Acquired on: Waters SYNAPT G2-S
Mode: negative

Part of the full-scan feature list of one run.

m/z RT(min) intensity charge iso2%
391.193 5.66 1.7e4 - -
199.133 5.66 9.6e3 - -
245.138 5.66 8.2e3 - -
389.177 5.66 7.3e3 - -
403.157 5.66 7.3e3 - -
287.184 5.66 6.7e3 - -
227.128 5.66 6.0e3 - -
256.154 5.74 3.2e4 - -
281.138 5.74 1.3e4 1 -
250.110 5.74 1.2e4 - -
475.082 5.74 8.5e3 - -
419.224 5.80 2.5e4 - -
377.066 5.80 1.6e4 1 -
445.203 5.80 1.3e4 - -
387.162 5.80 1.3e4 - -
267.122 5.80 1.2e4 - -
284.149 5.80 1.1e4 - -
432.220 5.80 9.3e3 - -
404.169 5.80 9.0e3 1 -
654.290 5.80 8.3e3 - -
363.199 5.80 6.3e3 - -
431.187 5.88 5.3e4 1 -
358.130 5.88 1.4e4 1 -
271.060 5.88 1.3e4 - -
445.239 5.88 1.3e4 1 -
291.143 5.88 9.7e3 - -
282.133 5.88 8.6e3 - -
373.183 5.88 7.2e3 - -
343.209 5.88 4.9e3 1 -
387.198 5.94 2.3e5 1 -
389.213 5.94 1.5e5 - -
213.112 5.94 2.4e4 - -
495.217 5.94 1.2e4 - -
507.144 5.94 1.1e4 - -
455.185 5.94 9.7e3 - -
457.201 5.94 8.3e3 - -
360.145 6.00 7.5e4 1 6
388.176 6.00 7.5e3 - -
429.208 6.00 7.4e3 - -
346.130 6.00 5.6e3 - -
273.169 6.00 4.9e3 - -
375.199 6.09 1.3e4 - -
303.215 6.09 8.6e3 - -
270.169 6.09 7.6e3 - -
381.155 6.09 5.3e3 - -
269.044 6.15 2.3e4 1 -
242.138 6.23 2.3e4 - -
353.030 6.23 1.2e4 1 -
303.143 6.29 9.8e5 - -
286.164 6.29 2.0e5 - -
401.214 6.29 1.3e5 - -
401.177 6.29 6.7e4 - -
431.224 6.29 2.3e4 - -
203.128 6.29 1.9e4 - -
698.297 6.29 1.1e4 - -
271.153 6.29 9.3e3 - -
215.128 6.29 8.7e3 - -
175.024 6.29 8.3e3 - -
113.024 6.29 6.8e3 - -
373.147 6.37 3.6e5 - -
356.151 6.37 2.0e4 1 -
331.137 6.37 1.2e4 - -
363.015 6.37 1.0e4 - -
375.199 6.37 9.5e3 1 -
283.059 6.37 7.6e3 - -
297.169 6.37 6.4e3 - -
473.068 6.37 5.6e3 - -
497.196 6.37 5.2e3 - -
411.161 6.37 5.1e3 1 -
415.193 6.43 5.9e5 1 -
302.105 6.43 1.1e5 - -
483.179 6.43 1.6e4 - -
429.171 6.43 1.4e4 - -
348.145 6.43 1.0e4 - -
487.082 6.43 1.0e4 - -
437.175 6.43 8.1e3 - -
387.162 6.43 6.9e3 - -
389.177 6.43 5.7e3 - -
157.087 6.43 5.6e3 - -
319.120 6.43 4.9e3 - -
719.302 6.50 6.3e4 2 -
379.009 6.50 5.3e4 1 -
299.054 6.50 2.6e4 1 -
199.996 6.50 1.7e4 2 -
392.132 6.50 1.6e4 - -
457.202 6.50 1.2e4 - -
358.129 6.50 8.1e3 - -
284.031 6.50 5.7e3 - -
305.159 6.58 1.3e5 - -
371.131 6.58 6.9e4 - -
467.187 6.58 2.0e4 - -
413.214 6.58 1.7e4 1 -
270.170 6.58 1.6e4 - -
387.199 6.58 1.6e4 - -
256.155 6.58 1.6e4 - -
227.128 6.58 1.2e4 - -
225.113 6.58 9.6e3 - -
225.149 6.58 8.5e3 - -
162.023 6.58 8.1e3 - -
411.198 6.58 6.2e3 - -
329.158 6.64 1.5e5 1 -
201.113 6.64 3.1e4 - -
383.168 6.64 2.6e4 - -
233.094 6.64 1.8e4 - -
376.141 6.64 1.4e4 - -
419.224 6.64 1.1e4 - -
345.147 6.64 1.1e4 - -
269.138 6.64 1.0e4 - -
401.178 6.64 9.5e3 - -
207.069 6.64 7.6e3 - -
696.300 6.64 5.6e3 - -
397.144 6.64 5.3e3 - -
327.215 6.72 9.3e4 - -
116.035 6.72 6.9e4 - -
212.129 6.72 2.3e4 1 -
288.125 6.72 1.5e4 - -
809.420 6.72 9.6e3 - -
403.229 6.72 7.2e3 - -
365.158 6.72 6.5e3 - -
345.225 6.72 6.5e3 - -
425.177 6.72 4.9e3 1 -
415.230 6.78 1.8e5 1 -
481.203 6.78 5.1e4 - -
385.183 6.78 4.9e4 - -
401.214 6.78 2.9e4 - -
427.193 6.78 1.6e4 1 -
483.216 6.78 1.3e4 - -
417.208 6.78 9.1e3 1 -
316.120 6.86 2.4e5 1 -
317.158 6.86 5.9e4 - -
255.159 6.86 2.5e4 - -
379.172 6.86 2.4e4 1 -
314.104 6.86 2.0e4 - -
229.144 6.86 8.5e3 - -
409.183 6.86 7.5e3 1 -
404.170 6.86 6.7e3 - -
363.144 6.86 6.7e3 - -
300.124 6.86 5.0e3 - -
329.231 6.92 2.6e5 - -
224.128 6.92 4.3e4 - -
226.144 6.92 2.9e4 1 -
363.178 6.92 1.7e4 - -
397.216 6.92 1.3e4 - -
341.157 6.92 1.1e4 - -
429.208 6.92 1.1e4 - -
309.099 6.92 6.9e3 - -
439.192 6.92 6.8e3 - -
515.281 6.98 2.0e5 - -
268.154 6.98 8.9e3 1 -
253.143 6.98 7.0e3 - -
329.103 6.98 5.4e3 - -
351.214 7.07 1.1e4 1 -
183.102 7.07 6.6e3 - -
343.173 7.13 1.0e5 - -
365.030 7.13 4.4e4 - -
285.075 7.13 2.9e4 - -
328.120 7.13 1.8e4 - -
405.260 7.13 7.6e3 - -
238.144 7.13 6.6e3 - -
393.188 7.13 6.2e3 1 -
293.137 7.13 5.9e3 1 -
309.204 7.13 5.9e3 - -
347.162 7.13 5.7e3 - -
266.138 7.21 9.1e4 - -
264.123 7.21 2.0e4 - -
270.169 7.21 1.4e4 - -
290.141 7.21 1.2e4 - -
295.153 7.21 6.8e3 - -
329.231 7.27 2.9e4 - -
351.051 7.27 7.8e3 - -
307.190 7.27 6.9e3 - -
333.168 7.27 6.6e3 1 -
251.128 7.35 8.3e4 1 -
333.189 7.35 7.0e3 - -
377.230 7.35 5.9e3 - -
252.159 7.35 5.1e3 - -
335.057 7.41 6.5e4 1 -
363.014 7.41 1.4e4 - -
283.059 7.41 8.1e3 - -
351.178 7.41 6.6e3 - -
325.200 7.41 5.0e3 - -
702.270 7.47 1.2e4 1 15
209.085 7.47 5.3e3 - -
493.032 7.55 7.6e3 1 15
330.136 7.61 9.6e4 1 -
346.167 7.61 4.4e4 - -
311.220 7.69 1.6e4 1 -
342.135 7.75 7.0e4 1 3
265.146 7.75 6.8e4 1 3
498.283 7.75 2.9e4 1 -
309.205 7.75 7.6e3 1 -
307.152 7.75 6.2e3 1 15
385.219 7.89 2.4e5 - -
313.236 7.89 9.1e4 1 -
351.178 7.89 6.8e3 - -
344.151 8.09 3.0e5 1 5
500.220 8.09 3.4e4 2 -
297.151 8.09 2.9e4 1 6
571.281 8.09 8.8e3 1 8
412.137 8.09 7.2e3 1 -
